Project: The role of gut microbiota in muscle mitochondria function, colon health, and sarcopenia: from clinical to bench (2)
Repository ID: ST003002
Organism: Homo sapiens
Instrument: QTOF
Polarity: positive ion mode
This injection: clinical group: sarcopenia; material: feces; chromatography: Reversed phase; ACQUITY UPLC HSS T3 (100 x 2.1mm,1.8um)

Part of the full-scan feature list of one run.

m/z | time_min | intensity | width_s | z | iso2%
337.701 | 3.83 | 1.5e3 | 3 | 2 | -
340.178 | 3.83 | 1.3e3 | 3 | - | -
303.170 | 3.84 | 1.3e3 | 7 | - | -
736.431 | 3.87 | 3.4e3 | 3 | 1 | -
741.386 | 3.87 | 1.4e3 | 3 | 1 | -
307.107 | 3.88 | 2.2e3 | 4 | 1 | -
235.107 | 3.89 | 5.5e3 | 3 | 1 | -
257.090 | 3.89 | 3.5e3 | 3 | 1 | -
696.436 | 3.91 | 2.3e4 | 2 | 1 | 4
701.391 | 3.91 | 5.8e3 | 2 | 1 | -
359.713 | 3.91 | 1.7e3 | 3 | 2 | -
357.236 | 3.91 | 1.3e3 | 3 | 2 | -
188.111 | 3.94 | 9.0e3 | 2 | 1 | -
210.092 | 3.94 | 2.0e3 | 2 | 1 | -
780.456 | 3.95 | 2.0e3 | 3 | 1 | -
310.201 | 3.98 | 6.8e3 | 3 | 1 | -
740.462 | 3.99 | 7.0e3 | 3 | 1 | 7
745.417 | 3.99 | 1.8e3 | 3 | 1 | -
192.102 | 4.02 | 1.5e3 | 4 | - | -
784.487 | 4.06 | 2.3e3 | 2 | 1 | -
130.065 | 4.07 | 4.6e3 | 4 | 1 | -
291.112 | 4.07 | 1.5e3 | 3 | - | -
146.060 | 4.08 | 4.1e4 | 4 | 1 | -
222.076 | 4.08 | 1.8e3 | 3 | - | -
392.200 | 4.08 | 1.9e3 | 6 | 1 | -
359.157 | 4.09 | 3.1e3 | 5 | 1 | -
337.175 | 4.10 | 2.4e3 | 5 | - | -
182.081 | 4.10 | 2.0e3 | 5 | - | -
243.091 | 4.12 | 4.2e3 | 3 | - | -
198.160 | 4.20 | 2.1e3 | 3 | - | -
176.147 | 4.24 | 1.6e3 | 3 | - | -
312.144 | 4.28 | 1.4e3 | 3 | - | -
198.113 | 4.28 | 1.4e3 | 3 | - | -
218.212 | 4.29 | 2.6e4 | 3 | 1 | -
164.136 | 4.34 | 1.4e3 | 9 | - | -
185.115 | 4.35 | 9.9e4 | 7 | 1 | 1
107.070 | 4.36 | 5.6e3 | 8 | - | -
89.060 | 4.36 | 5.0e3 | 9 | - | -
261.101 | 4.36 | 4.8e3 | 6 | 1 | -
163.133 | 4.37 | 1.8e4 | 8 | - | -
468.248 | 4.38 | 3.4e3 | 8 | 1 | -
359.157 | 4.38 | 1.4e3 | 3 | - | -
337.174 | 4.38 | 1.4e3 | 2 | - | -
448.342 | 4.41 | 8.0e3 | 4 | 1 | -
262.237 | 4.41 | 5.5e3 | 3 | 1 | -
281.005 | 4.42 | 8.8e3 | 3 | 1 | 8
237.154 | 4.48 | 1.5e5 | 3 | 1 | 1
178.117 | 4.48 | 3.9e4 | 3 | 1 | -
473.300 | 4.48 | 2.0e4 | 2 | 1 | 3
259.135 | 4.48 | 1.9e4 | 3 | 1 | -
177.110 | 4.48 | 1.9e4 | 3 | - | -
176.102 | 4.48 | 3.6e3 | 4 | - | -
220.127 | 4.48 | 2.2e3 | 4 | - | -
275.109 | 4.48 | 1.8e3 | 3 | - | -
236.147 | 4.49 | 4.6e3 | 4 | - | -
304.120 | 4.49 | 1.8e3 | 4 | - | -
282.138 | 4.49 | 1.6e3 | 4 | - | -
868.503 | 4.52 | 4.7e3 | 3 | 1 | 10
210.113 | 4.52 | 3.5e3 | 9 | 1 | -
852.508 | 4.55 | 5.1e3 | 3 | 1 | 9
418.212 | 4.57 | 3.0e3 | 4 | 1 | -
351.191 | 4.57 | 1.4e3 | 5 | 1 | -
216.033 | 4.60 | 1.3e3 | 3 | - | -
448.342 | 4.61 | 1.1e4 | 3 | 1 | -
430.331 | 4.61 | 8.3e3 | 4 | 1 | -
319.165 | 4.61 | 7.8e3 | 3 | 1 | -
181.024 | 4.61 | 3.1e3 | 4 | - | -
229.141 | 4.62 | 9.7e3 | 4 | 1 | -
341.147 | 4.62 | 3.5e3 | 3 | 1 | -
303.170 | 4.62 | 2.3e3 | 3 | 1 | -
207.159 | 4.62 | 8.1e3 | 4 | 1 | 5
491.261 | 4.67 | 2.1e3 | 2 | - | -
183.078 | 4.69 | 2.5e3 | 3 | - | -
205.060 | 4.69 | 1.9e3 | 3 | - | -
613.299 | 4.72 | 1.3e4 | 5 | 1 | 5
629.266 | 4.72 | 2.5e3 | 7 | 1 | -
591.319 | 4.73 | 6.4e5 | 8 | 1 | 5
319.165 | 4.75 | 3.3e3 | 3 | 1 | -
341.147 | 4.75 | 1.8e3 | 3 | - | -
621.327 | 4.84 | 4.1e3 | 5 | 1 | 8
209.104 | 4.92 | 1.8e3 | 3 | - | -
333.181 | 4.93 | 1.8e4 | 3 | 1 | 2
387.189 | 4.93 | 7.5e3 | 3 | 1 | -
355.163 | 4.93 | 2.4e3 | 3 | 1 | -
210.112 | 4.93 | 2.3e3 | 3 | - | -
354.072 | 4.95 | 2.5e3 | 5 | 1 | -
255.065 | 4.96 | 9.7e3 | 3 | 1 | -
621.327 | 5.02 | 2.5e3 | 10 | - | -
307.096 | 5.14 | 7.7e4 | 3 | 1 | 2
306.092 | 5.14 | 1.8e3 | 4 | - | -
243.134 | 5.15 | 1.4e4 | 3 | 1 | -
329.077 | 5.15 | 5.5e3 | 3 | 1 | -
162.032 | 5.15 | 2.0e3 | 4 | - | -
635.164 | 5.15 | 1.4e3 | 2 | - | -
333.181 | 5.21 | 1.3e3 | 3 | - | -
246.243 | 5.35 | 2.0e4 | 3 | 1 | -
195.039 | 5.35 | 1.9e3 | 3 | - | -
490.352 | 5.37 | 1.7e3 | 3 | 1 | -
290.269 | 5.42 | 4.8e3 | 3 | 1 | -
334.274 | 5.51 | 4.8e3 | 3 | 1 | -
490.352 | 5.52 | 1.4e4 | 3 | 1 | 4
377.229 | 5.57 | 7.3e3 | 3 | 1 | -
319.227 | 5.57 | 2.6e3 | 3 | 1 | -
301.216 | 5.57 | 1.9e3 | 3 | 1 | -
128.026 | 5.64 | 3.9e3 | 4 | - | -
379.295 | 5.70 | 5.5e3 | 4 | 1 | -
271.060 | 5.70 | 5.4e3 | 3 | 1 | -
398.341 | 5.70 | 3.8e3 | 3 | 1 | -
204.099 | 5.75 | 1.6e3 | 3 | - | -
226.180 | 5.80 | 4.4e3 | 3 | 1 | -
266.173 | 5.80 | 4.1e3 | 3 | - | -
244.191 | 5.80 | 2.5e3 | 3 | - | -
400.358 | 5.91 | 1.3e5 | 3 | 1 | 2
466.316 | 6.02 | 2.6e3 | 3 | 1 | -
416.352 | 6.02 | 1.4e3 | 3 | 1 | -
298.274 | 6.03 | 1.3e3 | 3 | - | -
398.341 | 6.07 | 4.8e3 | 3 | 1 | -
256.964 | 6.11 | 2.1e3 | 96 | - | -
301.154 | 6.12 | 4.1e3 | 3 | 1 | -
333.181 | 6.15 | 6.1e3 | 3 | 1 | -
243.099 | 6.21 | 2.7e3 | 5 | 1 | -
222.170 | 6.21 | 1.6e3 | 5 | - | -
227.126 | 6.22 | 1.5e5 | 5 | 1 | 1
87.044 | 6.22 | 5.8e4 | 5 | 1 | -
205.143 | 6.22 | 1.8e4 | 5 | 1 | -
303.111 | 6.22 | 2.3e3 | 4 | - | -
274.275 | 6.30 | 2.5e5 | 4 | 1 | 1
230.248 | 6.35 | 2.1e3 | 4 | 1 | -
318.301 | 6.37 | 7.7e4 | 3 | 1 | 1
362.326 | 6.43 | 7.4e3 | 4 | 1 | -
589.300 | 6.44 | 1.3e3 | 6 | 1 | -
418.212 | 6.49 | 6.8e3 | 4 | 1 | -
343.295 | 6.59 | 2.3e3 | 3 | 1 | -
228.196 | 6.63 | 1.2e4 | 7 | 1 | -
250.178 | 6.63 | 7.7e3 | 8 | 1 | -
185.115 | 6.85 | 3.2e3 | 78 | 1 | -
292.235 | 6.86 | 4.0e4 | 3 | 1 | 1
291.229 | 6.88 | 1.7e3 | 3 | - | -
817.581 | 6.89 | 2.9e4 | 2 | 1 | 8
426.321 | 6.89 | 6.3e3 | 3 | 1 | -
839.562 | 6.89 | 2.8e3 | 3 | 1 | -
834.606 | 6.89 | 2.3e3 | 2 | 1 | -
373.273 | 6.89 | 2.0e3 | 3 | 1 | -
355.263 | 6.89 | 1.9e3 | 3 | 1 | -
319.190 | 6.91 | 1.8e3 | 3 | - | -
432.310 | 6.97 | 1.5e3 | 3 | 1 | -
293.210 | 7.08 | 1.3e3 | 60 | 1 | -
189.091 | 7.10 | 1.3e3 | 3 | - | -
591.318 | 7.16 | 3.9e4 | 3 | 1 | 8
413.266 | 7.22 | 1.3e3 | 3 | - | -
302.306 | 7.23 | 9.8e4 | 4 | 1 | 1
346.332 | 7.27 | 1.6e4 | 3 | 1 | 2
361.235 | 7.32 | 5.9e3 | 3 | 1 | -
321.242 | 7.32 | 3.1e3 | 3 | 1 | -
303.232 | 7.32 | 2.3e3 | 3 | 1 | -
390.357 | 7.33 | 1.3e3 | 4 | 1 | -
288.290 | 7.34 | 2.6e3 | 5 | 1 | -
415.212 | 7.35 | 1.2e4 | 3 | 1 | 4
437.193 | 7.35 | 4.3e3 | 3 | 1 | -
432.238 | 7.35 | 1.4e3 | 3 | 1 | -
180.978 | 7.37 | 1.9e3 | 211 | - | -
535.270 | 7.38 | 7.5e3 | 38 | - | -
536.272 | 7.42 | 2.2e3 | 38 | - | -
357.279 | 7.46 | 1.9e3 | 3 | 1 | -
282.279 | 7.55 | 4.6e3 | 5 | 1 | -
300.290 | 7.56 | 1.2e4 | 4 | 1 | -
675.540 | 7.57 | 3.2e3 | 3 | 1 | -
393.287 | 7.57 | 1.6e5 | 3 | 1 | 1
376.260 | 7.57 | 6.0e4 | 3 | 1 | 2
398.242 | 7.57 | 5.3e4 | 3 | 1 | 1
773.493 | 7.57 | 1.2e4 | 3 | 1 | 5
751.510 | 7.57 | 2.6e3 | 2 | 1 | -
414.215 | 7.57 | 2.6e3 | 4 | - | -
803.543 | 7.65 | 3.3e4 | 2 | 1 | 7
391.284 | 7.65 | 2.2e4 | 2 | 1 | -
413.266 | 7.65 | 1.1e4 | 3 | 1 | -
373.274 | 7.65 | 3.7e3 | 2 | 1 | -
798.586 | 7.65 | 3.3e3 | 2 | 1 | -
888.518 | 7.65 | 2.2e3 | 2 | 1 | -
355.263 | 7.65 | 1.5e3 | 2 | 1 | -
714.492 | 7.70 | 1.6e3 | 6 | 1 | -
460.269 | 7.71 | 1.9e3 | 6 | 1 | -
415.213 | 7.72 | 1.9e5 | 4 | 1 | 2
432.239 | 7.72 | 1.2e5 | 4 | 1 | 2
453.167 | 7.72 | 2.1e4 | 4 | 1 | 6
851.396 | 7.72 | 9.0e3 | 3 | 1 | 9
281.139 | 7.72 | 3.9e3 | 4 | 1 | -
135.081 | 7.72 | 3.1e3 | 4 | - | -
846.439 | 7.72 | 2.1e3 | 3 | 1 | -
91.055 | 7.72 | 1.7e3 | 5 | - | -
437.194 | 7.73 | 4.7e4 | 4 | 1 | 2
119.085 | 7.73 | 1.0e4 | 4 | 1 | -
535.269 | 7.81 | 2.5e3 | 17 | - | -
302.306 | 7.81 | 7.2e3 | 6 | 1 | -
304.300 | 7.90 | 4.5e3 | 4 | 1 | -
209.154 | 7.93 | 1.4e3 | 4 | - | -
453.167 | 7.95 | 1.5e3 | 4 | 1 | -
415.212 | 7.96 | 1.2e4 | 3 | 1 | 3
437.193 | 7.96 | 7.8e3 | 4 | 1 | -
440.277 | 7.99 | 2.1e3 | 4 | 1 | -
415.211 | 8.10 | 7.4e3 | 3 | 1 | -
437.193 | 8.10 | 4.1e3 | 3 | 1 | -
432.238 | 8.10 | 1.4e3 | 4 | 1 | -
312.159 | 8.11 | 4.4e3 | 3 | 1 | -
357.279 | 8.12 | 1.7e3 | 2 | 1 | -
281.247 | 8.12 | 1.3e3 | 26 | - | -
440.277 | 8.16 | 6.6e3 | 3 | 1 | -
462.258 | 8.16 | 1.9e3 | 3 | 1 | -
330.337 | 8.20 | 5.7e4 | 4 | 1 | 1
374.363 | 8.24 | 1.4e4 | 4 | 1 | 2
892.550 | 8.29 | 4.4e3 | 4 | 1 | 11
500.259 | 8.29 | 2.6e3 | 4 | 1 | -
785.593 | 8.30 | 1.2e5 | 3 | 1 | 7
807.575 | 8.30 | 8.5e4 | 3 | 1 | 7
357.279 | 8.30 | 1.8e4 | 4 | 1 | 3
865.531 | 8.30 | 3.5e3 | 3 | 1 | 36
431.255 | 8.30 | 2.7e3 | 3 | 1 | -
823.542 | 8.30 | 2.5e3 | 3 | 1 | 13
767.580 | 8.30 | 1.3e3 | 4 | 1 | -
415.282 | 8.31 | 3.2e3 | 4 | 1 | -
408.310 | 8.34 | 2.9e3 | 3 | 1 | -
413.266 | 8.34 | 2.7e3 | 3 | 1 | -
852.623 | 8.35 | 1.7e3 | 3 | 1 | -
460.333 | 8.35 | 2.5e3 | 3 | 1 | 12
420.341 | 8.36 | 1.1e4 | 3 | 1 | 7
875.694 | 8.36 | 5.5e3 | 2 | 1 | 32
438.351 | 8.36 | 5.4e3 | 4 | 1 | 10
312.159 | 8.36 | 4.4e3 | 3 | 1 | -
419.334 | 8.36 | 3.9e3 | 4 | - | -
297.242 | 8.39 | 1.9e3 | 48 | - | -
356.352 | 8.50 | 2.4e3 | 5 | 1 | -
319.224 | 8.63 | 2.0e3 | 66 | 1 | -
223.170 | 8.64 | 2.5e4 | 3 | 1 | -
245.151 | 8.64 | 1.4e3 | 3 | - | -
454.293 | 8.69 | 7.1e3 | 3 | 1 | -
476.274 | 8.69 | 2.1e3 | 4 | 1 | -
496.339 | 8.77 | 1.6e3 | 4 | 1 | -
303.232 | 8.84 | 1.1e4 | 4 | 1 | -
343.224 | 8.84 | 6.2e3 | 5 | 1 | -
340.191 | 8.85 | 3.7e3 | 3 | 1 | -
279.232 | 9.00 | 1.3e3 | 67 | - | -
367.284 | 9.02 | 2.2e3 | 6 | 1 | -
389.266 | 9.02 | 1.6e3 | 8 | 1 | -
438.297 | 9.03 | 1.9e3 | 4 | 1 | -
342.206 | 9.09 | 4.3e3 | 3 | 1 | -
571.280 | 9.12 | 1.4e4 | 3 | 1 | 5
593.262 | 9.12 | 5.4e3 | 3 | 1 | -
358.368 | 9.23 | 3.0e3 | 6 | 1 | -
443.352 | 9.26 | 6.1e3 | 4 | 1 | -
501.355 | 9.27 | 1.0e4 | 3 | 1 | 4
425.341 | 9.27 | 3.8e3 | 4 | 1 | -
227.126 | 9.30 | 5.7e3 | 81 | - | -
185.115 | 9.31 | 3.5e3 | 81 | - | -
510.355 | 9.35 | 2.4e3 | 5 | 1 | -
344.222 | 9.42 | 1.2e4 | 3 | 1 | -
597.295 | 9.44 | 1.3e3 | 3 | 1 | -
375.251 | 9.45 | 3.3e4 | 4 | 1 | 2
353.269 | 9.45 | 2.8e4 | 4 | 1 | 2
335.259 | 9.45 | 1.1e4 | 4 | 1 | -
391.224 | 9.45 | 1.9e3 | 4 | 1 | -
317.247 | 9.45 | 1.7e3 | 4 | 1 | -
291.268 | 9.50 | 1.5e3 | 3 | - | -
501.354 | 9.55 | 2.2e3 | 5 | 1 | -
597.295 | 9.59 | 3.8e3 | 3 | 1 | -
338.316 | 9.59 | 1.5e3 | 8 | - | -
619.277 | 9.60 | 1.5e3 | 3 | 1 | -
399.287 | 9.74 | 2.2e3 | 2 | - | -
364.282 | 9.75 | 5.4e3 | 3 | 1 | -
359.294 | 9.75 | 1.4e3 | 3 | 1 | -
324.290 | 9.76 | 5.7e3 | 3 | 1 | -
515.322 | 9.76 | 1.3e3 | 2 | - | -
428.373 | 9.78 | 1.3e3 | 10 | 1 | -
599.310 | 9.79 | 1.3e3 | 3 | 1 | -
597.295 | 9.81 | 1.6e3 | 3 | 1 | -
345.237 | 9.83 | 2.1e3 | 4 | 1 | -
349.273 | 9.83 | 1.5e3 | 7 | 1 | -
364.332 | 9.83 | 1.3e3 | 6 | 1 | -
283.263 | 9.85 | 2.3e3 | 3 | 1 | -
457.292 | 9.93 | 6.8e3 | 3 | 1 | -
417.300 | 9.93 | 3.5e3 | 4 | 1 | -
324.290 | 9.93 | 2.2e3 | 3 | 1 | -
370.238 | 10.05 | 2.2e3 | 3 | 1 | -
455.334 | 10.07 | 3.5e3 | 5 | 1 | -
600.467 | 10.07 | 1.5e3 | 6 | 1 | -
321.240 | 10.09 | 3.4e3 | 3 | 1 | -
556.441 | 10.09 | 2.0e3 | 7 | - | -
343.222 | 10.09 | 1.3e3 | 4 | - | -
590.309 | 10.10 | 2.0e3 | 5 | 1 | -
384.253 | 10.12 | 3.5e3 | 3 | 1 | -
512.415 | 10.13 | 2.1e3 | 8 | 1 | -
468.389 | 10.17 | 2.3e3 | 7 | 1 | -
424.363 | 10.17 | 2.1e3 | 6 | - | -
429.319 | 10.17 | 1.6e3 | 6 | 1 | -
441.372 | 10.19 | 3.5e3 | 3 | 1 | -
461.362 | 10.22 | 3.1e3 | 5 | 1 | -
501.355 | 10.22 | 1.1e4 | 4 | 1 | 4
425.341 | 10.22 | 1.6e3 | 7 | 1 | -
443.352 | 10.23 | 5.6e3 | 4 | 1 | -
574.318 | 10.27 | 1.6e3 | 4 | 1 | -
441.297 | 10.35 | 2.6e3 | 3 | 1 | -
280.263 | 10.35 | 1.3e3 | 3 | - | -
452.243 | 10.38 | 2.3e3 | 3 | 1 | -
441.261 | 10.39 | 1.6e3 | 3 | 1 | -
600.417 | 10.42 | 1.6e3 | 10 | 1 | -
658.508 | 10.58 | 1.7e3 | 9 | - | -
614.483 | 10.66 | 2.7e3 | 9 | 1 | -
570.457 | 10.67 | 4.5e3 | 9 | 1 | -
358.274 | 10.68 | 1.6e3 | 3 | 1 | -
531.386 | 10.70 | 1.4e3 | 9 | 1 | -
526.431 | 10.71 | 6.0e3 | 8 | 1 | -
443.335 | 10.71 | 3.5e3 | 9 | - | -
538.387 | 10.72 | 9.3e3 | 12 | 1 | -
487.360 | 10.72 | 2.4e3 | 9 | - | -
482.405 | 10.73 | 6.0e3 | 9 | 1 | -
560.368 | 10.73 | 1.4e3 | 12 | - | -
438.379 | 10.76 | 4.6e3 | 9 | 1 | -
461.362 | 10.76 | 1.4e3 | 5 | - | -
394.353 | 10.78 | 2.8e3 | 9 | - | -
399.308 | 10.78 | 1.8e3 | 9 | 1 | -
367.284 | 10.78 | 1.6e3 | 3 | 1 | -
256.264 | 10.84 | 1.4e3 | 3 | - | -
600.417 | 10.89 | 7.7e3 | 3 | 1 | 8
398.269 | 10.91 | 1.6e3 | 3 | - | -
531.273 | 10.94 | 1.9e3 | 3 | 1 | -
600.416 | 11.04 | 3.2e3 | 3 | 1 | -
282.279 | 11.05 | 9.4e3 | 3 | 1 | -
459.347 | 11.12 | 7.4e3 | 5 | 1 | -
499.339 | 11.12 | 4.4e3 | 5 | 1 | -
584.472 | 11.13 | 1.9e3 | 10 | 1 | -
496.420 | 11.18 | 2.3e3 | 11 | - | -
417.300 | 11.20 | 3.1e3 | 6 | 1 | -
452.394 | 11.20 | 2.1e3 | 11 | 1 | -
408.368 | 11.20 | 1.4e3 | 11 | 1 | -
540.446 | 11.25 | 2.4e3 | 11 | - | -
457.349 | 11.29 | 1.7e3 | 11 | 1 | -
227.126 | 11.33 | 1.9e3 | 26 | - | -
447.347 | 11.34 | 1.7e3 | 6 | 1 | -
427.358 | 11.55 | 4.8e4 | 4 | 1 | 3
445.368 | 11.55 | 1.1e4 | 4 | 1 | 4
485.361 | 11.55 | 2.6e4 | 4 | 1 | 3
165.091 | 11.55 | 1.7e3 | 5 | - | -
338.342 | 11.58 | 1.4e4 | 5 | 1 | -
445.367 | 11.69 | 7.0e3 | 6 | 1 | 5
334.311 | 11.69 | 3.6e3 | 4 | 1 | -
485.360 | 11.70 | 6.3e3 | 5 | 1 | -
429.336 | 11.75 | 1.9e3 | 3 | - | -
469.328 | 11.75 | 1.8e3 | 5 | 1 | -
459.346 | 11.78 | 2.6e3 | 4 | 1 | -
529.889 | 12.04 | 1.3e3 | 4 | 1 | -
227.126 | 12.06 | 4.4e3 | 9 | 1 | -
185.115 | 12.06 | 2.6e3 | 12 | - | -
107.967 | 12.06 | 1.6e3 | 3 | - | -
268.999 | 12.09 | 3.0e4 | 2 | 1 | -
104.993 | 12.09 | 1.7e4 | 3 | - | -
104.107 | 12.09 | 8.6e3 | 2 | - | -
186.995 | 12.09 | 8.1e3 | 2 | - | -
433.004 | 12.09 | 6.5e3 | 2 | - | -
351.001 | 12.09 | 6.0e3 | 2 | - | -
284.972 | 12.10 | 6.8e3 | 2 | - | -
515.007 | 12.10 | 3.9e3 | 2 | - | -
448.977 | 12.10 | 2.6e3 | 2 | - | -
366.975 | 12.10 | 2.5e3 | 2 | - | -
202.969 | 12.10 | 1.3e3 | 2 | - | -
265.111 | 12.11 | 1.7e3 | 2 | - | -
344.984 | 12.12 | 4.3e3 | 2 | - | -
247.004 | 12.12 | 1.9e3 | 2 | - | -
262.981 | 12.13 | 5.0e3 | 2 | - | -
180.978 | 12.14 | 6.2e3 | 15 | - | -
124.024 | 12.14 | 3.5e3 | 2 | 1 | -
322.990 | 12.14 | 3.0e3 | 2 | 1 | -
420.969 | 12.14 | 2.7e3 | 2 | - | -
338.968 | 12.14 | 1.2e4 | 9 | 1 | -
240.987 | 12.14 | 5.2e3 | 3 | 1 | 13
398.976 | 12.14 | 2.1e3 | 3 | - | -
260.957 | 12.16 | 1.5e3 | 6 | - | -
654.944 | 12.16 | 1.4e3 | 4 | - | -
256.965 | 12.17 | 6.0e4 | 4 | 1 | 1
98.975 | 12.17 | 4.2e4 | 9 | 1 | -
414.954 | 12.17 | 1.7e4 | 3 | 1 | 3
572.942 | 12.17 | 6.1e3 | 3 | 1 | 6
496.956 | 12.17 | 3.4e3 | 6 | 1 | -
157.018 | 12.17 | 3.3e3 | 9 | - | -
297.991 | 12.17 | 2.6e3 | 4 | - | -
730.930 | 12.17 | 1.4e3 | 3 | - | -
140.002 | 12.18 | 1.2e4 | 8 | - | -
157.974 | 12.18 | 4.2e3 | 8 | - | -
274.937 | 12.18 | 3.0e3 | 5 | 1 | 40
158.997 | 12.18 | 1.6e3 | 9 | - | -
432.926 | 12.18 | 1.4e3 | 3 | - | -
185.115 | 12.33 | 3.5e3 | 19 | - | -
104.993 | 12.33 | 1.5e3 | 10 | - | -
163.133 | 12.45 | 1.4e3 | 17 | - | -
256.964 | 12.48 | 2.0e3 | 10 | - | -
180.978 | 12.49 | 1.7e3 | 12 | - | -
177.948 | 12.83 | 1.9e3 | 23 | - | -
136.922 | 12.85 | 1.4e3 | 26 | - | -
105.954 | 12.95 | 2.4e3 | 47 | - | -
103.956 | 12.98 | 5.6e3 | 47 | - | -
